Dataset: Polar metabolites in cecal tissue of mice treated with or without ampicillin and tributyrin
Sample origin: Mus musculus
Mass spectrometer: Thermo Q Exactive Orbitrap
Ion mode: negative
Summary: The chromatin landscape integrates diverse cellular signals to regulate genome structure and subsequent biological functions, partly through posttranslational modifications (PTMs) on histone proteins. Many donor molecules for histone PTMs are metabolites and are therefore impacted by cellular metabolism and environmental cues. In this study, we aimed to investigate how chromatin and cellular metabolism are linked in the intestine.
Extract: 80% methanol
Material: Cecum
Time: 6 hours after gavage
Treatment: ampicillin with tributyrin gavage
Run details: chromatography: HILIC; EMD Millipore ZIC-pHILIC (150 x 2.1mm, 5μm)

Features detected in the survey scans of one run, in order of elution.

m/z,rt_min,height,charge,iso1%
239.034,16.34,1.7e5,-,-
192.023,16.34,7.1e4,-,-
191.997,16.34,6.8e4,-,-
482.128,16.35,2.8e5,-,-
470.152,16.35,8.6e4,1,17
223.046,16.37,4.5e5,1,9
281.031,16.37,1.2e5,-,-
548.184,16.38,7.0e4,1,20
767.247,16.38,6.4e4,1,38
502.178,16.38,6.2e4,1,19
571.129,16.38,5.9e4,1,18
543.138,16.38,5.8e4,1,22
131.035,16.40,1.3e5,-,-
207.999,16.40,6.7e4,-,-
806.235,16.41,2.3e5,1,30
467.092,16.41,1.1e5,1,16
494.096,16.41,7.5e4,-,-
113.025,16.44,1.5e5,-,-
121.030,16.44,1.3e5,-,-
231.027,16.44,7.4e4,-,-
476.086,16.44,8.8e4,1,16
319.115,16.47,1.9e5,1,10
201.052,16.47,9.3e4,-,-
233.078,16.47,6.3e4,-,-
160.025,16.50,9.5e4,-,-
185.007,16.50,6.2e4,-,-
333.059,16.53,5.4e5,1,11
106.041,16.53,4.3e5,-,-
399.046,16.53,1.9e5,1,11
107.036,16.53,1.4e5,-,-
132.057,16.53,7.2e4,-,-
174.956,16.53,7.1e4,-,-
459.032,16.54,1.7e5,1,10
445.020,16.54,1.1e5,-,-
194.997,16.56,4.1e5,-,-
126.031,16.56,3.6e5,-,-
237.989,16.56,1.5e5,-,-
254.913,16.56,8.6e4,-,-
253.050,16.56,7.5e4,-,-
291.072,16.56,6.4e4,-,-
249.007,16.56,5.9e4,-,-
483.126,16.57,2.3e5,1,22
663.049,16.57,7.2e4,1,23
326.989,16.60,3.8e5,-,-
298.024,16.60,2.1e5,-,-
221.060,16.60,1.3e5,-,-
196.895,16.60,8.8e4,-,-
314.905,16.60,8.6e4,-,-
216.928,16.60,7.9e4,-,-
96.938,16.60,6.6e4,-,-
439.056,16.60,9.9e4,1,21
531.920,16.60,7.1e4,-,-
549.114,16.60,6.3e4,-,-
72.995,16.63,2.7e5,-,-
103.999,16.63,1.9e5,-,-
174.947,16.63,9.8e4,-,-
97.974,16.63,7.6e4,-,-
195.992,16.63,5.7e4,-,-
610.167,16.63,3.4e5,1,23
98.974,16.66,5.2e5,-,-
96.961,16.66,2.7e5,-,-
322.044,16.66,2.0e5,-,-
158.925,16.66,1.1e5,-,-
135.945,16.66,6.5e4,-,-
111.971,16.66,6.4e4,-,-
62.964,16.66,6.2e4,-,-
512.823,16.67,4.6e5,1,5
480.982,16.67,2.1e5,1,11
488.878,16.67,1.5e5,-,-
610.800,16.67,1.3e5,1,6
586.855,16.67,9.8e4,-,-
196.951,16.69,2.2e5,-,-
210.008,16.69,1.5e5,-,-
178.940,16.69,1.2e5,-,-
142.975,16.69,1.2e5,-,-
88.988,16.69,1.2e5,-,-
414.846,16.69,9.7e4,-,-
334.880,16.69,8.0e4,-,-
166.018,16.69,6.8e4,-,-
240.018,16.69,5.7e4,-,-
439.086,16.70,3.3e5,-,-
489.042,16.70,6.4e4,-,-
441.002,16.70,6.2e4,1,18
356.999,16.72,2.1e5,-,-
80.963,16.72,7.3e4,-,-
699.117,16.73,1.8e5,1,21
387.115,16.75,2.4e5,-,-
167.002,16.75,1.3e5,-,-
261.038,16.75,9.8e4,-,-
125.900,16.75,6.0e4,-,-
639.007,16.76,8.1e4,-,-
519.052,16.76,7.7e4,1,17
273.007,16.78,5.5e5,1,12
314.019,16.78,3.1e5,-,-
549.168,16.79,4.0e5,1,21
597.056,16.79,2.5e5,1,29
443.141,16.79,1.3e5,1,19
771.177,16.79,6.8e4,1,30
124.007,16.81,5.2e5,-,-
341.109,16.81,1.3e5,-,-
